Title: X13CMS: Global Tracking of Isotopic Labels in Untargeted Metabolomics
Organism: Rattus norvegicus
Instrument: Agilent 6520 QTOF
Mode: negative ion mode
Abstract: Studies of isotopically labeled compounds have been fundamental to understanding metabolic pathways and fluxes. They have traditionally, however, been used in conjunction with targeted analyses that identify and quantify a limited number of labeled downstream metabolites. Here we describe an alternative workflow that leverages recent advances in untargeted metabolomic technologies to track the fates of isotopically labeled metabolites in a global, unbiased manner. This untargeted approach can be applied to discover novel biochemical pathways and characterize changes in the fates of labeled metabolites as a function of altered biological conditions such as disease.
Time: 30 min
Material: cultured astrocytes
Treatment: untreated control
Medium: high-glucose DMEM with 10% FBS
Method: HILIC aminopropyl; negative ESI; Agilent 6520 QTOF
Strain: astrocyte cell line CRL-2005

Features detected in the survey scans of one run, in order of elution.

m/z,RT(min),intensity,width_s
545.246,12.80,5.0e3,34
364.139,12.80,3.1e3,19
44.999,12.82,3.1e3,181
87.009,12.83,4.9e3,63
358.114,12.83,3.6e3,32
87.043,12.83,2.9e3,70
341.105,12.85,9.6e3,61
156.002,12.85,4.0e3,244
227.199,12.85,3.0e3,287
514.279,12.86,4.3e3,55
144.992,12.88,2.5e3,117
435.292,12.91,2.6e3,51
401.127,12.93,4.6e3,92
450.156,12.93,3.0e3,21
237.014,12.99,4.6e3,37
156.999,12.99,3.4e3,68
241.082,13.00,1.0e4,88
378.093,13.11,2.6e3,17
281.085,13.14,2.7e3,8
388.136,13.14,2.5e3,22
102.055,13.19,7.5e3,108
227.201,13.24,2.5e3,15
345.092,13.25,3.4e3,6
358.105,13.32,2.6e3,10
371.050,13.54,3.0e3,13
388.133,13.58,2.9e3,56
263.056,13.58,2.8e3,29
219.039,13.61,4.1e3,28
344.109,13.64,2.6e3,7
275.094,13.66,2.5e3,13
356.069,13.68,2.8e3,45
223.996,13.71,6.3e3,69
311.133,13.71,2.8e3,24
371.053,13.72,3.2e3,55
544.091,13.74,4.4e3,75
281.084,13.74,2.7e3,28
169.038,13.74,2.5e3,69
113.020,13.75,2.5e3,11
677.156,13.75,2.4e3,69
486.133,13.77,7.4e3,66
617.201,13.79,8.7e3,68
692.309,13.79,5.8e3,65
808.225,13.79,4.4e3,66
357.062,13.80,1.2e4,71
167.052,13.82,8.3e3,30
619.199,13.83,6.6e3,66
488.135,13.83,4.9e3,63
806.227,13.83,4.2e3,67
559.242,13.85,9.3e3,62
415.020,13.85,4.0e3,78
690.311,13.86,1.3e4,63
379.080,13.86,9.7e3,74
879.338,13.88,7.0e3,64
546.088,13.89,5.0e3,74
294.116,13.91,4.9e3,42
428.174,13.91,3.3e3,66
359.062,13.93,2.5e3,14
225.993,13.94,4.3e3,70
413.022,13.97,3.9e3,75
419.112,13.99,2.7e3,87
378.088,14.02,4.5e3,79
303.049,14.02,2.6e3,25
267.072,14.04,5.8e3,30
214.031,14.05,3.2e3,58
420.110,14.08,5.5e3,92
283.951,14.10,3.4e3,85
372.147,14.13,2.7e3,84
281.954,14.14,3.2e3,83
418.109,14.18,1.4e4,94
219.040,14.18,4.5e3,40
599.314,14.19,9.1e3,12
619.277,14.26,3.6e3,22
275.099,14.30,3.0e3,38
832.505,14.35,3.4e3,17
265.002,14.35,3.1e3,52
134.894,14.35,2.9e3,96
604.323,14.36,6.3e3,17
327.132,14.36,2.5e3,26
812.535,14.38,8.8e3,16
810.520,14.39,1.4e4,18
808.505,14.39,6.5e3,16
571.284,14.39,3.4e3,13
806.489,14.41,2.6e3,17
788.535,14.43,1.3e4,18
222.050,14.43,6.6e3,92
365.069,14.46,3.2e3,54
782.489,14.47,3.3e3,16
250.042,14.47,2.6e3,24
1151.695,14.47,2.6e3,12
241.117,14.49,1.2e4,25
784.505,14.49,5.4e3,17
115.057,14.49,4.7e3,61
569.267,14.49,3.2e3,16
312.093,14.51,2.8e3,26
331.102,14.52,3.0e3,32
273.127,14.54,3.4e3,16
758.490,14.55,1.2e4,16
277.090,14.55,3.9e3,19
98.966,14.57,7.5e3,86
216.078,14.57,7.2e3,14
